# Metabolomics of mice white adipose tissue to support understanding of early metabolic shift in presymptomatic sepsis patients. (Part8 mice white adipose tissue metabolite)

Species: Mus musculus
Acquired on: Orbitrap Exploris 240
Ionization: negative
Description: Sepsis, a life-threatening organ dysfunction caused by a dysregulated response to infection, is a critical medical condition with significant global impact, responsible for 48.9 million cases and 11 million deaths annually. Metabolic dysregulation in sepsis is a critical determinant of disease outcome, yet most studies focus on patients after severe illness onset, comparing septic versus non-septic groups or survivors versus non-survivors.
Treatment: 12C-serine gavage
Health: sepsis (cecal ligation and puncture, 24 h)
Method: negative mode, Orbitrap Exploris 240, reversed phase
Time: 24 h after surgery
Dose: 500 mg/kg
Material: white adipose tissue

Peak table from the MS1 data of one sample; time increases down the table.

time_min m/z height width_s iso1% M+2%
7.24 121.029 3.3e4 10 - -
7.24 395.904 2.6e4 6 - -
7.27 301.932 1.0e5 4 - -
7.27 249.032 9.2e4 3 - -
7.27 243.124 6.1e4 5 - -
7.27 281.010 3.6e4 3 - -
7.27 307.968 3.5e4 3 - -
7.27 199.098 3.3e4 5 - -
7.27 247.963 2.9e4 2 - -
7.27 289.906 2.7e4 3 - -
7.28 299.096 7.2e4 3 - -
7.28 305.013 3.5e4 3 - -
7.28 322.941 3.2e4 3 - -
7.29 224.027 1.1e5 3 - -
7.29 209.079 8.6e4 3 - -
7.29 225.025 7.3e4 3 - -
7.29 332.020 7.0e4 3 - -
7.29 329.927 6.7e4 3 - -
7.29 287.023 5.7e4 3 - -
7.29 328.026 4.0e4 3 - -
7.29 355.010 3.5e4 3 - -
7.29 270.020 2.8e4 4 - -
7.30 102.934 5.6e4 5 - -
7.30 225.008 3.2e4 3 - -
7.30 255.124 3.1e4 11 - -
7.30 344.979 3.1e4 3 - -
7.31 155.071 4.8e4 3 - -
7.32 338.023 7.8e4 3 - -
7.32 255.070 6.0e4 3 - -
7.33 348.051 1.2e5 3 - -
7.33 271.166 5.3e4 3 - -
7.33 362.031 4.2e4 3 - -
7.34 145.087 7.3e4 3 - -
7.34 205.035 3.5e4 17 - -
7.36 303.145 7.1e4 3 - -
7.37 299.027 1.1e5 3 - -
7.39 357.196 1.2e5 3 - -
7.39 102.934 5.1e4 3 - -
7.39 112.990 3.2e4 12 - -
7.40 241.039 1.2e5 3 - -
7.40 224.027 6.3e4 4 - -
7.40 225.025 4.2e4 3 - -
7.40 102.957 3.9e4 75 - -
7.40 259.119 3.5e4 3 - -
7.41 375.933 1.3e5 3 - -
7.41 185.082 1.1e5 3 - -
7.41 357.966 4.9e4 3 - -
7.43 133.907 6.4e4 9 - -
7.43 223.901 4.7e4 9 - -
7.43 265.108 2.7e4 4 - -
7.45 210.077 5.4e4 3 - -
7.47 415.954 3.9e4 3 - -
7.48 102.933 6.0e4 6 - -
7.48 152.035 4.5e4 3 - -
7.49 152.978 4.1e4 43 - -
7.50 165.979 1.5e5 3 - -
7.51 168.103 6.6e4 3 - -
7.51 171.947 3.9e4 19 - -
7.52 133.907 5.7e4 5 - -
7.52 131.944 2.9e4 36 - -
7.53 690.694 3.3e4 24 - -
7.54 185.118 7.7e4 3 - -
7.54 269.085 6.5e4 3 - -
7.56 188.951 9.6e4 3 - -
7.56 190.949 7.2e4 3 - -
7.56 294.065 5.3e4 4 - -
7.56 84.991 3.4e4 28 - -
7.57 399.977 5.7e4 11 - -
7.58 417.213 4.3e4 4 - -
7.59 152.035 8.1e4 3 - -
7.59 287.150 4.9e4 3 - -
7.60 508.874 3.2e4 25 - -
7.61 101.981 6.6e4 40 - -
7.61 522.776 2.7e4 7 - -
7.62 384.861 8.0e4 97 - -
7.63 223.901 5.0e4 12 - -
7.63 598.780 3.1e4 7 - -
7.64 221.082 7.6e4 3 - -
7.64 102.934 6.4e4 14 - -
7.64 403.953 6.2e4 9 - -
7.64 239.129 3.3e4 5 - -
7.65 511.820 3.2e4 17 - -
7.65 306.908 2.8e4 23 - -
7.67 299.026 3.9e4 4 - -
7.67 498.785 2.7e4 31 - -
7.68 431.229 1.2e5 3 - -
7.69 112.988 4.2e4 7 - -
7.69 586.817 3.0e4 17 - -
7.69 822.727 2.7e4 6 - -
7.70 329.085 1.0e5 3 - -
7.71 462.878 1.1e5 76 - -
7.71 384.935 5.7e4 47 - -
7.71 200.859 3.0e4 5 - -
7.71 415.234 3.0e4 3 - -
7.72 199.134 1.4e5 3 - -
7.72 173.118 6.3e4 4 - -
7.72 423.076 5.3e4 3 - -
7.73 429.051 6.7e4 3 - -
7.73 249.113 6.3e4 3 - -
7.73 489.973 4.8e4 6 - -
